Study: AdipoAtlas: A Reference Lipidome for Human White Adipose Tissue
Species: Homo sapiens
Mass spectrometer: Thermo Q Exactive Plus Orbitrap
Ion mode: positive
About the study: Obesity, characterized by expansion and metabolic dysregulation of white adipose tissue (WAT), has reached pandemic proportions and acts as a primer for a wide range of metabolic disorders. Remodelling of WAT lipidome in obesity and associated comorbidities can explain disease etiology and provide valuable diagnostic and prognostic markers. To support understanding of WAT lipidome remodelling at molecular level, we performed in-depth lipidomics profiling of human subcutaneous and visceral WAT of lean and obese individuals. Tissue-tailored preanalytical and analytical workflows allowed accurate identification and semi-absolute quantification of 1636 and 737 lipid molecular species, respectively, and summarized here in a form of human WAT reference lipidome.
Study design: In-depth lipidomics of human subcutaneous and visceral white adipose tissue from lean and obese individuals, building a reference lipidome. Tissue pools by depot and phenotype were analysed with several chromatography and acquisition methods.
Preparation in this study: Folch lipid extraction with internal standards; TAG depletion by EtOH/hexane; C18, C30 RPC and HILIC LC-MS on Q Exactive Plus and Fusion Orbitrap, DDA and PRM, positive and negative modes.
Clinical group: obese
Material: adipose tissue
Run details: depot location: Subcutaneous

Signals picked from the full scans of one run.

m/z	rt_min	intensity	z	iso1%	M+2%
118.087	5.25	2.7e6	-	-	-
504.439	5.25	2.1e6	1	30	5
100.076	5.28	4.5e6	-	-	-
215.089	5.29	2.3e6	-	-	-
103.956	5.33	2.9e6	-	-	-
141.000	5.34	7.7e6	-	-	-
214.085	5.36	2.1e6	-	-	-
144.982	5.39	1.2e7	-	-	-
118.065	5.39	2.3e6	-	-	-
103.956	5.40	2.9e6	-	-	-
214.084	5.40	2.1e6	-	-	-
118.087	5.43	2.8e6	-	-	-
100.076	5.46	4.5e6	-	-	-
100.076	5.48	4.2e6	-	-	-
141.000	5.49	7.7e6	-	-	-
103.956	5.49	2.9e6	-	-	-
118.087	5.54	2.6e6	-	-	-
149.023	5.55	2.2e6	-	-	-
158.027	5.55	2.3e7	-	-	-
199.189	5.55	2.3e6	-	-	-
103.132	5.56	1.3e7	-	-	-
506.455	5.56	2.3e6	1	34	-
100.076	5.58	4.2e6	-	-	-
144.982	5.60	1.2e7	-	-	-
214.085	5.62	2.2e6	-	-	-
158.027	5.63	2.4e7	-	-	-
141.000	5.63	7.8e6	-	-	-
144.982	5.64	1.2e7	-	-	-
100.076	5.64	4.4e6	-	-	-
103.956	5.65	2.9e6	-	-	-
118.087	5.67	2.6e6	-	-	-
149.023	5.67	2.1e6	-	-	-
158.027	5.70	2.5e7	-	-	-
141.000	5.70	8.0e6	-	-	-
118.087	5.70	2.8e6	-	-	-
214.084	5.72	2.1e6	-	-	-
118.087	5.74	2.5e6	-	-	-
103.956	5.74	2.4e6	-	-	-
214.095	5.74	2.1e6	-	-	-
149.023	5.76	2.2e6	-	-	-
103.956	5.79	2.7e6	-	-	-
118.087	5.81	2.6e6	-	-	-
103.956	5.82	3.0e6	-	-	-
198.185	5.85	1.7e7	-	-	-
149.023	5.86	2.1e6	-	-	-
158.027	5.87	2.5e7	-	-	-
118.087	5.89	2.8e6	-	-	-
198.185	5.91	1.7e7	1	0	1
144.982	5.92	1.0e7	-	-	-
226.951	5.93	2.9e6	-	-	-
149.023	5.96	2.2e6	-	-	-
214.085	5.97	2.4e6	-	-	-
118.087	5.98	2.5e6	-	-	-
141.000	5.99	7.5e6	-	-	-
158.027	5.99	2.4e7	1	7	-
103.956	6.00	2.6e6	-	-	-
214.095	6.00	2.2e6	-	-	-
144.982	6.01	1.1e7	-	-	-
141.000	6.03	6.8e6	-	-	-
158.027	6.06	2.4e7	-	-	-
385.346	6.08	8.8e6	1	29	5
103.956	6.08	2.5e6	-	-	-
214.084	6.08	2.2e6	-	-	-
118.087	6.10	2.6e6	1	8	-
158.027	6.12	2.4e7	-	-	-
144.982	6.12	1.1e7	-	-	-
103.956	6.12	2.6e6	-	-	-
141.000	6.14	7.7e6	-	-	-
141.000	6.18	8.1e6	-	-	-
149.023	6.19	2.1e6	-	-	-
144.982	6.21	1.0e7	-	-	-
100.076	6.23	4.6e6	-	-	-
103.956	6.23	2.5e6	1	3	-
118.087	6.25	2.5e6	-	-	-
214.085	6.28	2.5e6	-	-	-
149.023	6.29	2.3e6	-	-	-
141.000	6.30	7.9e6	-	-	-
103.132	6.31	1.1e7	-	-	-
144.982	6.32	1.0e7	-	-	-
703.575	6.33	6.9e6	1	47	11
103.956	6.33	2.6e6	-	-	-
158.027	6.34	2.6e7	1	7	5
141.000	6.34	8.1e6	-	-	-
236.072	6.34	2.7e6	-	-	-
215.089	6.34	2.6e6	-	-	-
214.095	6.34	2.2e6	-	-	-
100.076	6.41	4.1e6	-	-	-
118.087	6.42	2.5e6	-	-	-
158.027	6.43	2.6e7	1	7	-
141.000	6.43	7.9e6	-	-	-
214.084	6.43	2.2e6	-	-	-
103.132	6.44	1.1e7	-	-	-
369.352	6.46	2.5e6	1	31	7
149.023	6.48	2.2e6	-	-	-
556.530	6.49	2.8e6	1	32	6
1194.818	6.52	5.5e6	1	73	31
141.000	6.53	7.8e6	-	-	-
214.084	6.55	2.1e6	-	-	-
732.553	6.60	3.6e6	-	-	-
141.000	6.61	8.1e6	-	-	-
